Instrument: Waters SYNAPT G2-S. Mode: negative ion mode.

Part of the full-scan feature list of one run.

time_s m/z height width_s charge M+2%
356 201.113 2.2e5 4 1 1
356 139.113 1.4e4 4 1 -
358 433.114 3.5e5 4 1 3
358 337.039 3.3e4 11 1 5
358 257.082 2.2e4 4 1 -
358 487.089 1.9e4 4 - -
358 175.025 9.3e3 4 - -
358 455.096 8.1e3 4 - -
359 431.192 9.1e3 3 1 -
360 387.203 3.9e4 7 1 -
360 199.134 5.4e3 5 - -
361 413.218 7.4e3 3 1 -
361 513.071 5.5e3 13 1 8
362 199.007 5.8e3 10 1 -
363 389.218 4.3e4 4 1 -
365 465.198 1.4e4 5 - -
366 360.148 5.9e3 13 1 -
370 402.170 8.4e3 4 - -
371 459.094 8.4e3 3 - -
373 242.140 8.0e3 5 - -
374 333.007 2.2e4 9 1 5
374 401.218 2.1e4 4 1 -
375 286.166 4.4e4 4 - -
375 210.113 5.4e3 4 - -
376 408.166 2.8e4 4 - -
376 415.197 1.6e4 6 1 -
376 271.061 5.8e3 3 - -
377 303.145 3.9e5 3 1 -
377 360.148 2.5e4 6 1 6
378 355.140 1.9e5 4 - -
379 198.113 1.9e4 6 - -
379 203.129 9.7e3 3 - -
380 461.109 7.2e3 4 - -
382 331.139 7.7e3 4 1 -
384 415.198 5.3e5 4 1 2
384 387.166 9.2e3 6 1 -
385 269.045 3.0e4 4 1 -
386 337.039 6.4e4 7 1 4
386 198.113 2.2e4 6 - -
386 290.143 2.0e4 4 - -
387 302.107 2.2e4 6 1 4
387 459.094 2.1e4 7 1 -
387 401.218 1.2e4 5 1 -
389 415.234 1.2e4 4 - -
390 487.089 1.1e4 3 - -
390 361.202 7.1e3 3 - -
391 321.044 5.5e5 13 1 4
391 329.161 5.1e4 5 1 -
391 891.385 1.4e4 3 - -
391 253.145 7.4e3 4 - -
391 1087.498 7.1e3 4 - -
391 256.156 5.8e3 4 - -
394 200.129 4.2e4 3 1 -
394 401.182 8.3e3 4 - -
394 377.070 7.5e3 8 1 6
395 305.161 1.2e4 3 1 -
395 351.054 1.2e4 9 1 5
395 212.129 8.1e3 4 - -
395 245.049 7.7e3 10 1 7
396 383.171 3.4e4 5 1 -
396 387.203 3.1e4 5 1 -
396 371.135 1.6e4 4 - -
396 355.140 7.6e3 5 - -
396 376.144 6.7e3 6 1 -
396 317.161 6.3e3 6 - -
396 263.005 5.8e3 12 1 11
398 327.218 1.0e4 5 1 -
399 183.102 8.2e3 3 - -
399 401.219 7.3e3 7 1 -
400 244.155 3.8e4 3 1 -
400 415.234 1.4e4 4 1 -
400 431.135 1.2e4 3 - -
400 201.113 7.4e3 4 - -
401 269.045 6.6e4 8 1 2
401 229.018 1.8e4 12 1 5
401 116.035 7.8e3 3 - -
401 254.140 6.3e3 4 - -
402 349.002 1.7e5 8 1 5
402 481.209 2.5e4 3 1 4
402 222.113 1.1e4 3 - -
402 410.128 9.8e3 4 - -
402 385.187 7.0e3 5 - -
404 224.129 6.4e3 5 1 -
406 415.198 9.5e3 5 1 -
406 401.218 5.8e3 5 - -
407 275.026 4.7e4 4 - -
407 317.161 2.4e4 4 - -
407 277.023 1.6e4 4 - -
407 553.338 1.0e4 5 1 -
409 246.117 8.5e3 7 - -
409 255.160 7.4e3 3 1 -
410 329.233 3.7e4 4 1 -
412 379.176 7.7e3 4 1 7
412 226.145 6.4e3 5 1 -
413 224.129 2.5e4 4 - -
413 401.219 6.8e3 4 - -
414 793.439 1.2e4 3 1 -
414 214.145 9.3e3 3 1 -
415 353.034 6.2e4 8 1 5
415 273.077 1.2e4 8 1 3
415 267.067 9.0e3 3 - -
418 316.122 8.0e3 8 1 8
421 343.176 7.5e4 4 - -
424 277.145 1.3e4 3 1 -
425 319.177 8.2e3 5 - -
428 266.140 3.1e4 5 1 -
430 941.513 5.8e4 5 1 13
430 987.518 4.6e4 5 - -
430 329.233 6.9e3 5 1 -
433 233.095 8.9e3 9 1 -
435 911.502 2.5e4 3 1 -
436 363.018 1.2e4 7 1 4
438 514.285 2.0e4 9 1 9
438 677.355 1.2e4 4 1 -
439 407.280 1.1e4 5 - -
441 347.023 2.6e4 7 1 4
441 345.191 8.8e3 4 - -
441 267.066 5.8e3 7 1 2
443 227.128 1.1e4 3 1 -
444 371.207 3.6e5 3 1 2
450 251.128 1.7e4 8 1 2
453 379.012 3.1e4 9 1 6
453 299.056 1.0e4 9 1 4
467 313.238 7.4e3 3 1 -
468 385.223 7.4e4 3 1 -
471 346.169 5.7e3 9 1 9
474 363.018 8.0e3 8 1 5
475 335.059 2.4e4 8 1 5
477 330.138 1.1e4 10 1 5
494 564.331 9.2e3 4 - -
499 476.278 3.0e4 4 1 -
500 564.331 1.2e5 4 1 -
500 504.310 2.8e4 4 1 -
503 295.228 1.4e4 6 1 -
504 344.154 2.6e4 11 1 2
508 540.332 7.6e3 3 - -
516 540.332 8.3e4 4 1 4
516 480.311 2.4e4 4 1 -
524 566.348 1.8e4 3 1 5
526 526.352 2.0e4 4 - -
526 466.331 8.7e3 4 - -
535 299.260 6.1e3 3 1 -
556 377.143 1.3e4 4 1 -
556 277.217 7.5e3 5 - -
565 327.126 1.3e4 3 1 -
568 353.142 2.2e4 3 1 -
568 361.201 9.5e3 8 1 4
569 303.232 6.3e3 7 - -
571 399.253 6.9e3 5 - -
575 379.157 1.6e5 3 1 5
575 279.232 8.1e4 3 1 -
575 333.170 1.5e4 4 1 -
575 377.163 5.4e3 3 - -
580 341.141 6.5e3 4 1 -
597 355.158 7.0e4 4 1 6
597 255.233 6.2e3 4 - -
599 381.174 6.8e4 4 1 5
599 281.248 2.0e4 3 1 -
636 317.176 3.8e4 6 1 3
636 383.190 2.5e4 5 1 7
654 265.148 6.7e4 8 1 4
655 331.191 7.0e3 11 1 4
672 309.174 1.7e4 8 1 -
684 353.200 8.8e3 8 1 6
685 297.152 1.1e4 16 1 -
697 421.226 1.5e4 9 1 7
698 293.179 3.4e4 9 1 5
717 311.168 2.9e4 19 1 6
722 337.206 6.5e3 10 1 14
753 325.184 1.7e4 24 1 8
797 339.199 6.6e3 12 1 5
799 199.996 1.5e5 4 2 -
799 321.043 1.3e5 3 1 5
799 438.956 3.3e4 4 1 15
799 401.000 2.9e4 4 - -
799 337.038 2.0e4 3 - -
799 200.995 1.6e4 4 - -
799 320.035 1.5e4 4 - -
799 207.993 1.3e4 4 - -
799 353.033 1.0e4 4 - -
799 160.018 9.8e3 4 - -
799 173.997 9.2e3 4 - -
799 205.978 6.3e3 4 - -
799 199.006 6.3e3 4 - -
799 529.065 5.4e3 4 1 -
800 422.982 5.9e4 3 1 8
800 204.981 1.8e4 3 - -
800 218.996 1.3e4 3 - -
800 306.919 8.6e3 6 - -
801 112.985 6.4e3 6 - -
804 174.955 1.3e4 7 - -
813 199.996 6.0e3 7 2 -
827 152.895 5.4e3 21 - -
